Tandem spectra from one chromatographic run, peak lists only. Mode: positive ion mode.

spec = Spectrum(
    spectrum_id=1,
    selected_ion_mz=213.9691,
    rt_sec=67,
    mz_array=np.array([97.9929, 99.9875, 106.9986, 116.0038, 117.0034, 134.9843, 135.0517, 137.0007, 137.9940, 138.9964, 145.8863, 146.0067, 147.0054, 152.9920, 171.0853, 176.0083, 177.0043, 181.1225]),
    intensity_array=np.array([0.259, 0.080, 0.199, 0.244, 0.081, 0.075, 0.131, 0.472, 0.084, 0.082, 0.092, 1.000, 0.169, 0.099, 0.081, 0.332, 0.087, 0.072])
)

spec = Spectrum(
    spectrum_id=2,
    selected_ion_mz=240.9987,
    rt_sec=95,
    mz_array=np.array([130.9673, 133.0804, 134.9786, 136.9371, 142.9614, 159.0221, 161.0588, 162.9736, 164.9690, 172.9908, 178.0450, 180.9842, 181.9887, 186.9648, 192.9246, 198.9958, 209.1087, 217.9605]),
    intensity_array=np.array([0.049, 0.051, 0.049, 0.056, 0.052, 0.065, 0.056, 1.000, 0.135, 0.052, 0.060, 0.464, 0.053, 0.052, 0.057, 0.084, 0.057, 0.049])
)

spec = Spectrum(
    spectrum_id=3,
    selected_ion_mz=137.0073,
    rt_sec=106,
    mz_array=np.array([90.9889, 93.9697, 97.9943, 98.9555, 98.9852, 106.9990, 107.9964, 108.9913, 110.0127, 114.9866, 116.0050, 118.0023, 119.0184, 125.0092, 133.0389, 133.9978, 134.0163, 134.9186]),
    intensity_array=np.array([0.060, 0.087, 0.337, 0.072, 0.075, 0.652, 0.083, 0.068, 0.068, 0.074, 1.000, 0.057, 0.074, 0.079, 0.056, 0.071, 0.068, 0.060])
)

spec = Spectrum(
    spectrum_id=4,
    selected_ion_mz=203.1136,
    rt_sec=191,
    mz_array=np.array([100.9551, 105.9340, 114.9973, 128.0639, 137.0629, 149.0692, 151.0781, 162.0682, 162.9755, 164.9743, 168.0869, 170.9579, 171.0776, 173.0851, 178.9856, 180.9887, 194.0708, 195.1424]),
    intensity_array=np.array([0.385, 0.284, 0.337, 0.343, 0.290, 0.331, 0.290, 0.284, 1.000, 0.343, 0.284, 0.290, 0.296, 0.355, 0.284, 0.284, 0.325, 0.361])
)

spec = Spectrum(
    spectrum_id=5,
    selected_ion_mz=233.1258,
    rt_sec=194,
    mz_array=np.array([95.9652, 97.9896, 102.0878, 123.9733, 149.0253, 158.1546, 171.1268, 175.0725, 177.0953, 188.0355, 198.0748, 201.1000, 204.0571, 205.0733, 210.0778, 212.0628, 216.1424, 223.0992]),
    intensity_array=np.array([0.435, 0.354, 0.342, 0.348, 0.335, 1.000, 0.398, 0.398, 0.367, 0.398, 0.391, 0.367, 0.367, 0.348, 0.398, 0.335, 0.478, 0.373])
)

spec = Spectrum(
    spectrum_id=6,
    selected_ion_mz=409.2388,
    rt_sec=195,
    mz_array=np.array([116.8850, 141.0545, 163.0778, 173.0561, 205.1200, 209.0509, 233.1199, 240.0930, 268.1164, 287.0966, 297.1625, 306.1093, 332.0473, 340.1173, 371.1987, 391.2068, 393.2266, 407.2042]),
    intensity_array=np.array([0.174, 0.140, 0.145, 0.187, 0.143, 0.161, 0.148, 0.143, 0.164, 0.151, 0.236, 0.140, 0.143, 0.148, 0.153, 0.270, 0.182, 1.000])
)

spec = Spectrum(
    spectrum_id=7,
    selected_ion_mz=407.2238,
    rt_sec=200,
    mz_array=np.array([48.0141, 122.9802, 135.1217, 142.1579, 150.0594, 151.0753, 189.0272, 217.0648, 288.0548, 323.1788, 345.1748, 349.0828, 369.7753, 373.2034, 404.2544, 405.1789, 405.2200, 405.2632]),
    intensity_array=np.array([0.516, 0.558, 0.569, 0.526, 0.611, 0.569, 0.611, 0.569, 0.611, 0.664, 0.632, 0.537, 0.558, 0.558, 0.685, 0.832, 0.937, 1.000])
)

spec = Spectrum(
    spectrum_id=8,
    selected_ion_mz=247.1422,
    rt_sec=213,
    mz_array=np.array([109.0618, 117.0722, 127.0298, 158.9566, 166.9996, 173.1059, 175.0737, 179.0659, 179.1032, 187.1088, 191.1071, 192.1068, 193.1223, 205.1212, 206.1228, 207.1409, 220.8964, 245.1087]),
    intensity_array=np.array([0.136, 0.129, 0.143, 0.187, 0.143, 0.167, 0.131, 0.136, 0.505, 0.136, 0.871, 0.223, 0.294, 1.000, 0.187, 0.187, 0.155, 0.192])
)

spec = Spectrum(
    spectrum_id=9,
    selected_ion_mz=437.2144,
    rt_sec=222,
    mz_array=np.array([107.9672, 149.0691, 149.1031, 163.1186, 236.1654, 280.9124, 282.9053, 286.0490, 324.2033, 333.1653, 343.1152, 345.1420, 348.1841, 391.0247, 398.1483, 434.2202, 435.2007, 435.2276]),
    intensity_array=np.array([0.435, 0.411, 0.387, 0.411, 0.419, 0.468, 0.435, 0.460, 0.395, 0.444, 0.427, 0.387, 0.395, 0.435, 0.387, 0.734, 0.548, 1.000])
)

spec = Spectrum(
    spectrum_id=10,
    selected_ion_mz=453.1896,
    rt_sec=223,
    mz_array=np.array([119.0855, 156.1364, 189.8765, 193.0819, 214.9036, 226.1057, 275.0757, 298.9992, 311.1190, 331.2390, 335.9315, 343.1950, 361.4081, 367.9180, 372.4131, 411.1380, 451.1510, 451.1926]),
    intensity_array=np.array([0.935, 0.754, 0.787, 0.820, 0.803, 0.770, 0.869, 0.803, 0.754, 1.000, 0.770, 0.770, 0.770, 0.836, 0.885, 0.803, 0.852, 0.787])
)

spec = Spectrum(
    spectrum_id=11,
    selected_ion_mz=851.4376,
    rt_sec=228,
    mz_array=np.array([172.0889, 193.8156, 233.1066, 257.1229, 435.2284, 437.1926, 437.3230, 438.1962, 438.3512, 439.1962, 499.1591, 572.9338, 726.8625, 727.2703, 737.9248, 762.2767, 777.4449, 808.0062]),
    intensity_array=np.array([0.024, 0.031, 0.026, 0.024, 0.025, 1.000, 0.026, 0.402, 0.027, 0.127, 0.035, 0.026, 0.027, 0.031, 0.025, 0.025, 0.029, 0.035])
)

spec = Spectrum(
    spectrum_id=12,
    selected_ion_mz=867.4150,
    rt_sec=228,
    mz_array=np.array([222.2740, 233.1170, 239.0428, 367.6664, 372.9436, 438.1948, 445.3800, 451.4738, 453.1653, 454.1704, 455.1655, 456.1741, 457.1902, 593.8715, 718.2179, 741.9903, 764.9163, 796.7740]),
    intensity_array=np.array([0.046, 0.039, 0.037, 0.038, 0.043, 0.039, 0.050, 0.058, 1.000, 0.290, 0.124, 0.036, 0.041, 0.040, 0.050, 0.048, 0.038, 0.038])
)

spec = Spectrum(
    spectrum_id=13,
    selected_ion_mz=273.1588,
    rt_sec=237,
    mz_array=np.array([137.0966, 142.0728, 147.1196, 159.1138, 162.9738, 171.1113, 189.1261, 191.1018, 196.0886, 205.0934, 206.0207, 214.1081, 218.1189, 226.0941, 227.0526, 239.1660, 270.1245, 271.1258]),
    intensity_array=np.array([0.510, 0.550, 0.540, 0.490, 0.490, 0.540, 0.630, 0.490, 0.590, 0.600, 0.480, 0.560, 0.530, 0.510, 0.550, 0.680, 0.510, 1.000])
)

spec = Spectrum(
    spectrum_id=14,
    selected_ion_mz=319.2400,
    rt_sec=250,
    mz_array=np.array([122.0904, 162.9734, 164.9716, 207.1329, 208.9445, 237.1257, 240.9874, 243.9942, 247.2254, 249.1409, 252.9218, 275.1974, 301.2058, 315.2221, 316.2277, 317.1432, 317.1722, 317.2094]),
    intensity_array=np.array([0.448, 1.000, 0.448, 0.586, 0.569, 0.423, 0.914, 0.448, 0.423, 0.655, 0.491, 0.526, 0.681, 0.707, 0.552, 0.569, 0.785, 0.483])
)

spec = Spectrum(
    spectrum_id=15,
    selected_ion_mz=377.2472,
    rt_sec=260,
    mz_array=np.array([143.0876, 151.1137, 161.0614, 171.9429, 204.0632, 215.1842, 220.9339, 222.9602, 246.1130, 255.0659, 301.1740, 308.1606, 317.2079, 318.0591, 319.1496, 319.1758, 333.2348, 375.2124]),
    intensity_array=np.array([0.172, 0.186, 0.189, 0.166, 0.203, 0.162, 0.230, 0.169, 0.162, 0.166, 0.162, 0.223, 0.331, 0.189, 0.179, 0.166, 0.162, 1.000])
)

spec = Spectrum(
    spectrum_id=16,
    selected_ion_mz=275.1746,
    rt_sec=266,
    mz_array=np.array([107.0532, 117.0724, 133.1606, 179.0076, 185.0324, 197.0226, 199.0174, 203.1101, 205.0962, 209.1145, 215.0359, 226.0972, 227.1098, 227.1848, 248.9340, 249.1951, 250.9161, 273.1433]),
    intensity_array=np.array([0.671, 0.877, 0.767, 0.617, 0.685, 0.603, 0.740, 0.657, 0.835, 0.753, 0.644, 0.589, 0.740, 0.657, 0.617, 0.644, 0.575, 1.000])
)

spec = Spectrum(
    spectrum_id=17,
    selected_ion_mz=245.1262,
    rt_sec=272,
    mz_array=np.array([107.0079, 131.0903, 135.0549, 162.9746, 163.0246, 168.8178, 169.0920, 171.0072, 178.0927, 179.1433, 184.0293, 186.9266, 193.0655, 197.0261, 204.0090, 212.1064, 224.1174, 240.0901]),
    intensity_array=np.array([0.532, 0.468, 0.830, 1.000, 0.447, 0.660, 0.542, 0.596, 0.489, 0.564, 0.617, 0.574, 0.510, 0.596, 0.510, 0.447, 0.553, 0.851])
)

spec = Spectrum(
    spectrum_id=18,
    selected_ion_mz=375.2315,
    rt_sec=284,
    mz_array=np.array([143.0709, 148.0553, 156.9485, 189.0961, 217.1210, 235.0964, 251.1245, 272.9218, 289.1782, 290.1839, 294.2629, 319.1886, 321.1329, 349.0948, 359.2128, 373.1615, 373.1994, 373.2334]),
    intensity_array=np.array([0.193, 0.161, 0.158, 0.161, 0.177, 0.164, 0.183, 0.177, 0.306, 0.170, 0.199, 0.170, 0.164, 0.164, 0.190, 0.257, 1.000, 0.174])
)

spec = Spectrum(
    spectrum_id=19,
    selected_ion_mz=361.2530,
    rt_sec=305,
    mz_array=np.array([156.1415, 179.0819, 226.9494, 232.0668, 237.2462, 240.9264, 247.1266, 263.1346, 276.1662, 277.0334, 277.0565, 283.2019, 294.9389, 301.0400, 325.2002, 335.2317, 359.1608, 359.2165]),
    intensity_array=np.array([0.227, 0.256, 0.227, 0.246, 0.227, 0.232, 0.237, 0.222, 0.222, 0.222, 0.222, 0.232, 0.217, 0.353, 0.222, 0.251, 0.261, 1.000])
)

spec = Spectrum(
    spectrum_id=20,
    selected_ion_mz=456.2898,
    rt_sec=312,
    mz_array=np.array([107.9694, 115.1082, 135.0791, 146.0955, 179.1113, 188.0766, 189.1644, 195.1145, 217.1502, 281.9007, 307.0678, 335.9209, 378.9749, 389.2167, 408.1739, 439.8828, 445.2962, 453.2121]),
    intensity_array=np.array([0.645, 0.484, 0.527, 0.538, 0.441, 0.484, 0.462, 0.398, 0.495, 0.613, 0.419, 0.495, 0.409, 1.000, 0.398, 0.688, 0.430, 0.484])
)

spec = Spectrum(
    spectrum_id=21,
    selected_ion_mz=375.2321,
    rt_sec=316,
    mz_array=np.array([103.9685, 175.0762, 254.8368, 254.9194, 255.1737, 259.1405, 261.1499, 271.0770, 273.1123, 314.1031, 315.9929, 317.1083, 329.1721, 330.1808, 330.8845, 356.2251, 358.2024, 373.1973]),
    intensity_array=np.array([0.138, 0.164, 0.133, 0.150, 0.133, 0.136, 0.138, 0.155, 0.147, 0.144, 0.155, 0.147, 0.528, 0.215, 0.150, 0.136, 0.138, 1.000])
)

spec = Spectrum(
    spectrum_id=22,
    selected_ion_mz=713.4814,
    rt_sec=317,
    mz_array=np.array([220.9409, 273.7047, 288.9240, 288.9476, 289.1693, 375.2184, 451.7657, 473.2666, 492.1103, 499.1770, 549.6438, 576.8228, 658.4029, 665.7870, 679.3191, 687.2574, 709.4979, 709.5615]),
    intensity_array=np.array([1.000, 0.796, 0.735, 0.837, 0.796, 0.919, 0.775, 0.775, 0.857, 0.939, 0.939, 0.735, 0.816, 0.735, 0.816, 0.919, 0.775, 0.837])
)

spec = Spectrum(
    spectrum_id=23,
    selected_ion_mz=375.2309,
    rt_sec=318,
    mz_array=np.array([161.0966, 181.1037, 215.0937, 223.1340, 249.3106, 263.1230, 270.9132, 273.2669, 277.1825, 280.0692, 287.1614, 301.1747, 305.1770, 309.0272, 313.0705, 329.1716, 331.1741, 373.1960]),
    intensity_array=np.array([0.127, 0.113, 0.113, 0.140, 0.116, 0.111, 0.116, 0.118, 0.218, 0.116, 0.116, 0.153, 0.113, 0.144, 0.127, 0.631, 0.234, 1.000])
)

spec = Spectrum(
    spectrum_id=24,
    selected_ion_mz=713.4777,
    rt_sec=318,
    mz_array=np.array([139.0363, 158.9642, 212.1267, 225.0896, 226.9506, 289.1745, 293.9247, 374.2206, 399.2331, 441.8884, 463.2200, 495.8388, 562.6483, 590.7281, 609.0009, 667.0764, 694.4968, 711.4180]),
    intensity_array=np.array([0.833, 0.685, 0.667, 0.759, 0.907, 0.722, 0.815, 0.963, 0.667, 0.685, 0.704, 0.741, 0.741, 1.000, 0.815, 0.704, 0.759, 0.685])
)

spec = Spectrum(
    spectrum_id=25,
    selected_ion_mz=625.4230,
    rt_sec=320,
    mz_array=np.array([148.1230, 220.9334, 235.0383, 290.1824, 302.1151, 305.1320, 315.2082, 317.1580, 329.1673, 345.0350, 359.2199, 360.2065, 361.1930, 362.1960, 363.2610, 407.6515, 486.8622, 501.1087]),
    intensity_array=np.array([0.318, 0.492, 0.288, 0.591, 0.326, 0.318, 0.295, 0.363, 0.295, 0.326, 1.000, 0.295, 0.295, 0.394, 0.318, 0.326, 0.348, 0.333])
)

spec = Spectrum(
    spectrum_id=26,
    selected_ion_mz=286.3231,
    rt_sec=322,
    mz_array=np.array([120.1413, 128.0639, 130.9332, 171.1193, 188.1532, 210.8969, 215.1404, 216.9276, 218.9194, 248.1685, 267.1174, 284.2931]),
    intensity_array=np.array([0.272, 0.259, 0.259, 0.279, 0.245, 0.326, 0.259, 0.354, 0.238, 0.306, 0.306, 1.000])
)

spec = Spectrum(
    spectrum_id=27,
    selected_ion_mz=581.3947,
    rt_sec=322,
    mz_array=np.array([129.9921, 166.0984, 216.0930, 229.9588, 289.1780, 303.2127, 308.1255, 313.1817, 367.1585, 399.9177, 426.1553, 442.8054, 468.8613, 485.1600, 501.8933, 559.2411, 565.8965, 578.4056]),
    intensity_array=np.array([0.400, 0.473, 0.436, 0.491, 1.000, 0.464, 0.518, 0.554, 0.445, 0.591, 0.436, 0.427, 0.418, 0.418, 0.464, 0.436, 0.409, 0.409])
)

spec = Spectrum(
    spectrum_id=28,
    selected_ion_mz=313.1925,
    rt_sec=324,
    mz_array=np.array([128.0773, 131.0903, 151.0756, 191.9832, 214.9149, 232.8832, 232.9227, 253.2509, 267.9342, 271.1591, 272.1135, 272.9381, 281.1561, 281.7504, 291.1814, 310.1268, 311.1950, 311.2739]),
    intensity_array=np.array([0.618, 0.494, 0.449, 0.674, 0.540, 0.562, 0.449, 0.461, 0.472, 0.494, 0.528, 0.562, 0.686, 0.573, 0.461, 0.494, 1.000, 0.540])
)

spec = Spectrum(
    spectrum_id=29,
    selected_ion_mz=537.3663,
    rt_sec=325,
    mz_array=np.array([158.9717, 186.0867, 199.0985, 201.0775, 223.7986, 234.1115, 235.1266, 259.1180, 289.1822, 290.1938, 313.1747, 422.8622, 445.2161, 459.3047, 464.8575, 472.8321, 480.4718, 488.9146]),
    intensity_array=np.array([0.434, 1.000, 0.443, 0.443, 0.453, 0.519, 0.443, 0.481, 0.755, 0.547, 0.481, 0.472, 0.566, 0.519, 0.670, 0.443, 0.490, 0.481])
)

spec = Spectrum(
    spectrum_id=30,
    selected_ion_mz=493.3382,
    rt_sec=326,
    mz_array=np.array([124.9991, 144.9335, 288.9248, 290.9197, 310.1576, 333.0890, 354.2146, 356.9052, 407.2454, 415.2239, 431.0618, 449.8337, 451.1270, 454.1967, 491.2407]),
    intensity_array=np.array([0.946, 1.000, 0.428, 0.911, 0.607, 0.661, 0.625, 0.696, 0.696, 0.804, 0.750, 0.571, 0.643, 0.732, 0.804])
)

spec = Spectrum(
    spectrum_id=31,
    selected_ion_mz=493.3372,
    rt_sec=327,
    mz_array=np.array([157.1352, 195.0280, 202.0974, 221.1477, 227.9408, 230.1123, 288.9257, 289.9529, 359.2246, 387.1812, 388.9100, 407.1527, 418.8854, 419.8920, 427.9146, 432.8483, 448.1474, 448.6826]),
    intensity_array=np.array([0.298, 0.275, 0.263, 0.269, 0.351, 0.275, 1.000, 0.281, 0.252, 0.269, 0.252, 0.281, 0.281, 0.257, 0.316, 0.368, 0.257, 0.257])
)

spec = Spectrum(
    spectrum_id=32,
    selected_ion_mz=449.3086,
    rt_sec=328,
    mz_array=np.array([179.1005, 183.9671, 191.0658, 230.0792, 233.1472, 242.2781, 256.9282, 256.9984, 300.1532, 335.9316, 337.1619, 342.2383, 370.1584, 371.7645, 387.1227, 401.1678, 408.8493, 446.0857]),
    intensity_array=np.array([0.808, 1.000, 0.885, 0.731, 0.808, 0.885, 0.731, 0.904, 0.769, 0.750, 0.788, 0.808, 0.769, 0.942, 0.769, 0.731, 0.827, 0.731])
)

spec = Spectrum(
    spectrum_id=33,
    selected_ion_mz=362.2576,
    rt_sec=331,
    mz_array=np.array([132.9607, 149.0229, 158.9592, 188.9946, 195.1477, 226.9775, 246.2657, 249.2069, 263.1249, 267.2634, 276.1100, 282.9039, 288.9983, 321.1361, 328.2614, 360.1798, 360.2198]),
    intensity_array=np.array([0.939, 0.979, 0.918, 1.000, 0.897, 0.734, 0.755, 0.897, 0.897, 0.734, 0.877, 0.877, 0.877, 0.755, 0.796, 0.796, 0.530])
)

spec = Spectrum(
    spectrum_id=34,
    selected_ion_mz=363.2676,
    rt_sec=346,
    mz_array=np.array([133.9815, 135.1149, 137.0954, 156.9632, 173.0587, 193.1926, 201.0242, 208.9560, 226.9475, 245.0647, 245.9284, 247.9424, 265.1269, 286.3148, 289.1816, 297.1920, 319.1562, 361.2340]),
    intensity_array=np.array([0.126, 0.142, 0.136, 0.162, 0.149, 0.210, 0.129, 0.142, 0.126, 0.159, 0.126, 0.139, 0.123, 0.126, 0.139, 0.188, 0.136, 1.000])
)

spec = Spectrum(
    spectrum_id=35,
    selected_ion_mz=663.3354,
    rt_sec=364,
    mz_array=np.array([156.1379, 178.1299, 187.0130, 203.1798, 224.1203, 243.0724, 244.0713, 256.0805, 270.7789, 343.1478, 344.1520, 345.1441, 345.2567, 346.1496, 385.2295, 386.2424, 504.2140, 574.7741]),
    intensity_array=np.array([0.028, 0.016, 0.018, 0.015, 0.015, 0.042, 0.029, 0.013, 0.015, 1.000, 0.121, 0.125, 0.013, 0.025, 0.020, 0.019, 0.014, 0.017])
)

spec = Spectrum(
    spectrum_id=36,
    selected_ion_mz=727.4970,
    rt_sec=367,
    mz_array=np.array([157.1380, 243.0752, 268.9582, 343.1467, 344.1486, 344.1818, 345.1433, 363.2384, 404.9079, 405.9939, 410.2514, 491.7002, 506.8991, 603.8606, 612.5574, 663.2686, 683.6212, 723.5083]),
    intensity_array=np.array([0.393, 0.408, 0.274, 1.000, 0.333, 0.274, 0.437, 0.296, 0.318, 0.296, 0.289, 0.289, 0.267, 0.356, 0.318, 0.282, 0.267, 0.637])
)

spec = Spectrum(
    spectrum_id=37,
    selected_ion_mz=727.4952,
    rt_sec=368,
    mz_array=np.array([156.1367, 226.9500, 287.1982, 292.1501, 301.1371, 313.8672, 320.8655, 343.1486, 344.1486, 345.1461, 407.2460, 409.2444, 445.3007, 566.3370, 574.7365, 588.9502, 628.5851, 633.3391]),
    intensity_array=np.array([0.585, 0.738, 0.600, 0.723, 0.600, 0.615, 0.846, 1.000, 0.985, 0.569, 0.892, 0.723, 0.677, 0.631, 0.754, 0.600, 0.754, 0.585])
)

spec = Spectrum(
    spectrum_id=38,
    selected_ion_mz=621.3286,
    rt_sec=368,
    mz_array=np.array([100.0760, 156.1375, 187.0103, 244.0849, 301.1421, 343.1483, 344.1505, 345.1456, 346.1433, 418.8781]),
    intensity_array=np.array([0.011, 0.017, 0.020, 0.012, 0.015, 1.000, 0.202, 0.111, 0.015, 0.011])
)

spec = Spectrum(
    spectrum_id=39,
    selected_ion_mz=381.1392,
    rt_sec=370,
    mz_array=np.array([126.9987, 160.8191, 175.0387, 226.8611, 240.9763, 279.0594, 280.0231, 288.9346, 300.9232, 301.1400, 302.1422, 319.1508, 325.0609, 335.8484, 339.1938, 379.0963, 379.2322, 379.2932]),
    intensity_array=np.array([0.030, 0.035, 0.030, 0.030, 0.030, 0.035, 0.030, 0.040, 0.036, 1.000, 0.400, 0.042, 0.031, 0.041, 0.030, 0.034, 0.054, 0.031])
)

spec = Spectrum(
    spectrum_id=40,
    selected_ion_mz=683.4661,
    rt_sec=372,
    mz_array=np.array([149.0912, 226.9690, 301.1428, 331.1675, 343.1499, 359.1352, 360.8910, 362.2316, 401.8546, 403.2122, 405.0085, 409.2850, 442.8310, 451.8257, 545.1378, 569.9854, 598.2894, 616.7124]),
    intensity_array=np.array([0.547, 0.640, 0.600, 0.520, 1.000, 0.627, 0.560, 0.667, 0.547, 0.520, 0.800, 0.600, 0.547, 0.654, 0.520, 0.520, 0.614, 0.587])
)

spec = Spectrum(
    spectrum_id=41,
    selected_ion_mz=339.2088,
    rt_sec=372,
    mz_array=np.array([64.0863, 133.0987, 141.0950, 161.0969, 162.0962, 217.0568, 221.1129, 223.0376, 229.0124, 239.8840, 288.1200, 291.1954, 301.1412, 301.2030, 302.1328, 303.2320, 307.1391, 337.1134]),
    intensity_array=np.array([0.056, 0.056, 0.054, 0.048, 0.052, 0.102, 0.061, 0.054, 0.053, 0.049, 0.062, 0.054, 1.000, 0.053, 0.055, 0.075, 0.058, 0.053])
)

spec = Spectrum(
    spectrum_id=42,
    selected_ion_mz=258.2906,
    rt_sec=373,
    mz_array=np.array([98.0569, 111.0433, 135.9517, 178.9972, 179.9703, 199.0906, 201.1175, 204.1202, 215.0822, 224.0880, 224.1297, 234.0695, 240.2676, 244.0352, 252.9442, 256.1352, 256.2664, 256.2987]),
    intensity_array=np.array([0.293, 0.293, 0.336, 0.293, 0.400, 0.307, 0.293, 0.322, 0.329, 0.293, 0.465, 0.300, 0.364, 0.378, 0.357, 0.364, 0.850, 1.000])
)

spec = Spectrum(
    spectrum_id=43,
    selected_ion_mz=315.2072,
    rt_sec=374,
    mz_array=np.array([135.0413, 156.9910, 171.1142, 172.1127, 197.0293, 244.7726, 248.9029, 258.0945, 270.0890, 274.1283, 275.8943, 295.1242, 296.1439, 297.1070, 309.0804, 313.1346, 313.1685, 313.2142]),
    intensity_array=np.array([0.289, 0.302, 0.355, 0.302, 0.388, 0.329, 0.309, 0.289, 0.355, 0.316, 0.381, 0.302, 0.329, 0.329, 0.355, 0.322, 0.480, 1.000])
)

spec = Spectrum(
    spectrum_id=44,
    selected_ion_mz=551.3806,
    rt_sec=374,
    mz_array=np.array([133.0850, 165.9319, 221.1455, 254.0723, 257.1554, 275.1626, 301.1355, 317.1833, 330.9033, 343.1529, 378.3831, 400.1570, 418.8827, 425.2202, 465.2444, 480.1808, 486.9947, 536.9584]),
    intensity_array=np.array([0.479, 0.436, 0.489, 0.543, 0.670, 0.436, 0.691, 0.628, 0.436, 1.000, 0.532, 0.564, 0.511, 0.458, 0.532, 0.574, 0.606, 0.500])
)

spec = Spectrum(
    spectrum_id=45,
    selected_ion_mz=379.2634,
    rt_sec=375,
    mz_array=np.array([149.0597, 163.1138, 164.9515, 249.1415, 253.0677, 271.0776, 288.2991, 291.1532, 292.1811, 297.1345, 301.1402, 302.1454, 305.8560, 318.2369, 333.1938, 334.1876, 377.1696, 377.2275]),
    intensity_array=np.array([0.063, 0.063, 0.055, 0.069, 0.061, 0.075, 0.060, 0.099, 0.056, 0.071, 1.000, 0.170, 0.056, 0.068, 0.060, 0.081, 0.112, 0.093])
)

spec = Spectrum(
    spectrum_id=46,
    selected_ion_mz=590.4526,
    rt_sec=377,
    mz_array=np.array([133.0838, 243.1220, 247.2008, 257.1425, 273.0141, 288.9244, 301.1410, 302.1517, 303.1935, 313.1697, 313.2188, 315.1925, 316.1959, 331.1819, 407.2261, 419.8687, 461.1287, 573.3925]),
    intensity_array=np.array([0.176, 0.168, 0.273, 0.184, 0.230, 0.191, 0.320, 0.203, 0.258, 0.176, 0.191, 1.000, 0.648, 0.215, 0.184, 0.176, 0.191, 0.227])
)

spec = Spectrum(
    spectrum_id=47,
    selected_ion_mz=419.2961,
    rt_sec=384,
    mz_array=np.array([173.1299, 185.0407, 189.0580, 271.2152, 275.1282, 276.1272, 289.1512, 293.1681, 304.8996, 339.1269, 340.1402, 343.1454, 344.1416, 350.8974, 368.2242, 377.3347, 412.2497, 417.2249]),
    intensity_array=np.array([0.647, 0.378, 0.403, 0.462, 0.706, 0.378, 0.454, 0.378, 0.378, 0.412, 0.445, 1.000, 0.639, 0.597, 0.412, 0.378, 0.538, 0.403])
)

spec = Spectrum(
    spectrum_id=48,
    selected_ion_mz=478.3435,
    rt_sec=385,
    mz_array=np.array([197.0432, 256.1001, 269.1283, 299.0551, 324.1897, 329.2085, 329.2617, 412.0881, 423.1580, 425.1704, 434.1797, 434.2409, 434.2686, 436.2639, 448.2692, 449.2813, 467.6561, 473.2157]),
    intensity_array=np.array([0.460, 0.387, 0.450, 0.369, 0.369, 0.378, 0.361, 0.351, 0.369, 0.387, 0.397, 0.432, 1.000, 0.361, 0.361, 0.342, 0.369, 0.469])
)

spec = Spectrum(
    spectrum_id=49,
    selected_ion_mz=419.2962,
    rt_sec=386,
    mz_array=np.array([103.8957, 193.1461, 225.1767, 226.9390, 252.0240, 273.1884, 293.1377, 319.1889, 333.1768, 333.7147, 339.1289, 340.1381, 350.9030, 359.4143, 383.6582, 388.2286, 396.8873, 413.9524]),
    intensity_array=np.array([0.701, 0.671, 0.671, 0.686, 0.686, 0.791, 0.716, 0.731, 0.910, 0.806, 0.955, 0.776, 1.000, 0.686, 0.686, 0.671, 0.791, 0.821])
)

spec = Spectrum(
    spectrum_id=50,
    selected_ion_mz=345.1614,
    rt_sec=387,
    mz_array=np.array([100.0772, 143.0829, 144.0678, 180.9916, 203.1064, 231.2161, 239.1079, 254.1832, 257.1936, 271.3266, 272.1730, 297.9170, 301.1374, 331.0697, 340.6762, 343.1487, 343.2237, 343.3267]),
    intensity_array=np.array([0.052, 0.065, 0.059, 0.064, 0.054, 0.055, 0.055, 0.055, 0.059, 0.067, 0.068, 0.058, 0.050, 0.072, 0.050, 1.000, 0.101, 0.050])
)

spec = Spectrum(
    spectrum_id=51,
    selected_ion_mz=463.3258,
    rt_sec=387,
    mz_array=np.array([134.0992, 139.0200, 142.0586, 171.0724, 192.9108, 216.9275, 219.0990, 242.9728, 254.2052, 291.1101, 349.1729, 359.2366, 397.1991, 409.0833, 410.9168, 419.1917, 434.1750, 446.7086]),
    intensity_array=np.array([0.825, 0.895, 0.719, 0.965, 0.842, 0.947, 0.807, 0.895, 0.702, 0.772, 0.755, 0.737, 0.719, 1.000, 0.737, 0.807, 0.702, 0.825])
)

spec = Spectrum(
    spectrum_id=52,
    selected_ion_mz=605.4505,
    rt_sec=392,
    mz_array=np.array([130.1531, 151.0754, 207.1332, 226.9580, 266.1031, 301.1410, 315.1914, 316.1940, 331.2182, 341.2266, 363.2607, 418.1650, 443.8314, 475.2977, 477.2665, 535.8231, 540.9024, 602.4606]),
    intensity_array=np.array([0.262, 0.290, 0.306, 0.432, 0.251, 0.503, 1.000, 0.820, 0.344, 0.306, 0.295, 0.290, 0.251, 0.257, 0.257, 0.268, 0.273, 0.492])
)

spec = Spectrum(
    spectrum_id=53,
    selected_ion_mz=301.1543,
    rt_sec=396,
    mz_array=np.array([131.0824, 133.1198, 157.0953, 161.1246, 175.1492, 184.0430, 219.0226, 230.9952, 253.2005, 255.9439, 256.9127, 257.1868, 258.1902, 279.8065, 285.2321, 299.1281, 299.2012, 299.2459]),
    intensity_array=np.array([1.000, 0.474, 0.465, 0.454, 0.525, 0.666, 0.474, 0.556, 0.495, 0.474, 0.586, 0.576, 0.465, 0.485, 0.495, 0.879, 0.687, 0.898])
)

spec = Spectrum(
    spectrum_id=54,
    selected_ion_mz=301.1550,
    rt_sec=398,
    mz_array=np.array([118.0088, 131.0852, 151.1466, 153.0857, 161.1321, 192.8888, 202.7774, 223.9419, 240.1860, 244.1811, 245.0557, 249.1476, 253.1972, 260.2953, 271.1363, 273.2475, 274.9245, 299.1989]),
    intensity_array=np.array([0.708, 0.764, 0.695, 0.653, 0.722, 0.695, 0.681, 0.722, 0.681, 0.681, 0.708, 0.653, 1.000, 0.667, 0.695, 0.806, 0.681, 0.875])
)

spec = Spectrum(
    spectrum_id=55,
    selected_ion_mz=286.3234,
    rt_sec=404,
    mz_array=np.array([105.0654, 107.0843, 122.8660, 122.9786, 123.1105, 158.9672, 172.1140, 183.1319, 185.1356, 194.0767, 206.9449, 214.1640, 220.9327, 243.1532, 254.1803, 264.8459, 269.3113, 284.3362]),
    intensity_array=np.array([0.329, 0.349, 0.329, 0.316, 0.368, 0.309, 0.329, 0.401, 0.408, 0.362, 0.342, 0.322, 1.000, 0.303, 0.487, 0.303, 0.303, 0.309])
)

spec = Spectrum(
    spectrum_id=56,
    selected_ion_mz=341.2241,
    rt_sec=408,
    mz_array=np.array([68.9697, 99.0802, 105.0713, 207.1077, 234.0144, 271.9429, 279.1709, 295.0178, 295.2263, 297.1965, 301.1716, 309.1324, 313.3349, 317.1262, 318.7052, 324.1678, 329.1024, 339.1984]),
    intensity_array=np.array([0.831, 0.723, 0.816, 0.738, 0.831, 0.831, 0.769, 0.677, 0.769, 0.738, 0.693, 0.846, 0.693, 0.738, 0.677, 0.800, 0.723, 1.000])
)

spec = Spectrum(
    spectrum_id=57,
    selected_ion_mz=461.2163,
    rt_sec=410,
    mz_array=np.array([192.9579, 219.0991, 242.9729, 261.0986, 269.2227, 275.1225, 286.0291, 318.2294, 356.1171, 357.1196, 358.1225, 359.1197, 381.1828, 387.1820, 419.2203, 428.2326, 458.4996, 459.3117]),
    intensity_array=np.array([0.051, 0.072, 0.057, 0.069, 0.059, 0.051, 0.068, 0.053, 1.000, 0.285, 0.201, 0.076, 0.053, 0.071, 0.051, 0.068, 0.082, 0.043])
)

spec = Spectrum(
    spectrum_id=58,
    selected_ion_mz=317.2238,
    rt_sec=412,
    mz_array=np.array([98.9733, 105.0714, 129.0680, 131.0576, 132.9930, 133.0641, 155.0866, 157.1056, 161.0595, 161.1119, 183.1195, 201.1285, 227.1757, 239.1072, 240.1148, 274.0869, 315.1963, 315.2246]),
    intensity_array=np.array([0.167, 0.185, 0.171, 0.164, 0.171, 0.516, 0.182, 0.174, 0.377, 0.164, 0.171, 0.274, 0.192, 1.000, 0.306, 0.210, 0.520, 0.708])
)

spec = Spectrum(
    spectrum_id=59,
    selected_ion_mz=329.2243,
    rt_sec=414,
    mz_array=np.array([119.0878, 133.0939, 161.0563, 171.1270, 173.1113, 173.1322, 189.0796, 206.0294, 207.0962, 222.8739, 247.2381, 258.0909, 285.2823, 286.3040, 287.3143, 327.1665, 327.2370, 327.3933]),
    intensity_array=np.array([0.595, 0.417, 0.464, 0.583, 0.488, 1.000, 0.548, 0.500, 0.417, 0.429, 0.417, 0.417, 0.452, 0.726, 0.571, 0.548, 0.595, 0.488])
)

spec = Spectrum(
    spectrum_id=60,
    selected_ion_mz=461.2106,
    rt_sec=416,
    mz_array=np.array([185.1351, 213.0755, 214.9855, 276.8513, 326.1304, 328.6979, 350.1842, 356.1174, 357.1219, 358.1187, 359.1146, 362.9954, 399.2490, 402.2210, 459.2286]),
    intensity_array=np.array([0.012, 0.011, 0.011, 0.010, 0.011, 0.011, 0.029, 1.000, 0.245, 0.103, 0.011, 0.011, 0.011, 0.010, 0.011])
)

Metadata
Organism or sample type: Cyanobacteria
Mass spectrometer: maXis
Preparation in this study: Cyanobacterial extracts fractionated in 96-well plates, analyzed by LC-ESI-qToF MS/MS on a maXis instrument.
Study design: A library of chromatographic fractions from cyanobacteria collections was profiled by LC-MS/MS for molecular networking and natural product discovery. Runs are plate-well fractions plus DMSO and solvent blanks; no treatment comparison is designed.
Method: LC-ESI-qToF MS/MS, maXis
Study: Cyanobacteria
